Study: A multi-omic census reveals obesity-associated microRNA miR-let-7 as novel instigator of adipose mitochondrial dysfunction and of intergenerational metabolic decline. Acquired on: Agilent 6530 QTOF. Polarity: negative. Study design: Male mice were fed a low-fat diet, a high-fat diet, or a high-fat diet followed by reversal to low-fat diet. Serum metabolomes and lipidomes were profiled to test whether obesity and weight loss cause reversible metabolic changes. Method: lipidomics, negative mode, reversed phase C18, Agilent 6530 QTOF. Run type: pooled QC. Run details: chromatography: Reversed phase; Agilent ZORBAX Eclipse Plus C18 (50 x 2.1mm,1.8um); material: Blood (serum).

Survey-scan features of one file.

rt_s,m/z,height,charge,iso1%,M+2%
738,449.011,1.6e3,-,-,-
738,202.034,1.4e3,-,-,-
738,227.203,1.3e3,-,-,-
738,239.005,1.2e3,-,-,-
739,240.101,2.4e3,-,-,-
739,203.034,1.7e3,-,-,-
739,745.032,1.6e3,-,-,-
739,219.009,1.5e3,-,-,-
739,335.037,2.9e3,-,-,-
739,447.034,2.7e3,-,-,-
739,225.028,1.9e3,-,-,-
739,297.088,1.2e3,-,-,-
739,212.100,1.1e3,-,-,-
740,308.003,1.7e3,-,-,-
740,356.966,1.5e3,-,-,-
740,382.135,1.5e3,-,-,-
740,896.995,1.3e3,-,-,-
740,142.119,1.3e3,-,-,-
740,1080.984,1.2e3,-,-,-
740,687.011,1.9e3,-,-,-
740,629.021,1.5e3,-,-,-
740,711.019,1.4e3,-,-,-
740,139.010,1.2e3,-,-,-
740,1094.993,1.2e3,-,-,-
740,1060.997,1.1e3,-,-,-
741,288.020,2.8e3,-,-,-
741,482.155,1.2e3,-,-,-
741,921.039,1.1e3,-,-,-
741,487.310,1.6e3,-,-,-
742,421.161,1.2e3,-,-,-
742,359.186,1.1e3,-,-,-
742,423.126,1.2e3,-,-,-
742,977.009,1.2e3,-,-,-
742,881.026,1.1e3,-,-,-
743,403.122,1.3e3,-,-,-
743,423.132,1.2e3,-,-,-
743,203.107,1.1e3,-,-,-
743,182.995,1.1e3,-,-,-
743,447.026,2.8e3,-,-,-
743,155.031,1.9e3,-,-,-
743,745.021,1.2e3,-,-,-
744,375.002,1.6e3,-,-,-
744,465.017,1.4e3,-,-,-
744,217.166,1.2e3,-,-,-
744,170.011,1.1e3,-,-,-
744,198.045,1.1e3,-,-,-
744,179.066,1.2e3,-,-,-
744,181.065,1.1e3,-,-,-
745,217.126,2.1e3,-,-,-
745,225.998,2.0e3,-,-,-
745,146.972,1.6e3,-,-,-
745,353.209,1.4e3,-,-,-
745,793.020,1.1e3,-,-,-
745,958.980,1.2e3,-,-,-
746,593.022,2.3e3,-,-,-
746,356.969,1.7e3,-,-,-
746,241.096,1.2e3,-,-,-
746,469.271,1.6e3,-,-,-
746,301.009,1.4e3,-,-,-
746,538.023,1.3e3,-,-,-
746,985.001,1.2e3,-,-,-
747,523.004,2.0e3,-,-,-
747,225.028,1.9e3,-,-,-
747,374.997,1.9e3,-,-,-
747,239.003,1.4e3,-,-,-
747,483.138,1.2e3,-,-,-
748,174.005,1.6e3,-,-,-
748,793.002,1.1e3,1,62,-
748,101.006,2.2e3,-,-,-
748,375.001,1.6e3,-,-,-
748,997.012,1.4e3,-,-,-
748,202.035,1.2e3,-,-,-
748,382.138,1.1e3,-,-,-
749,447.026,2.9e3,-,-,-
749,422.993,1.3e3,-,-,-
749,241.217,1.1e3,-,-,-
749,212.101,1.1e3,-,-,-
749,827.008,1.1e3,-,-,-
749,159.080,2.4e3,-,-,-
749,400.146,1.7e3,-,-,-
750,146.972,1.6e3,-,-,-
750,1019.000,1.2e3,-,-,-
750,294.183,1.4e3,-,-,-
750,421.162,1.3e3,-,-,-
750,227.204,1.2e3,-,-,-
750,463.189,1.2e3,-,-,-
750,301.014,1.2e3,-,-,-
750,367.029,1.1e3,-,-,-
751,441.001,2.2e3,-,-,-
751,693.016,1.7e3,-,-,-
751,203.031,1.6e3,-,-,-
751,551.284,1.2e3,-,-,-
751,373.201,1.1e3,-,-,-
751,128.037,1.1e3,-,-,-
751,529.013,2.1e3,-,-,-
751,225.026,2.1e3,-,-,-
751,568.997,1.2e3,-,-,-
751,827.019,1.1e3,-,-,-
751,170.014,1.1e3,-,-,-
752,101.000,2.2e3,-,-,-
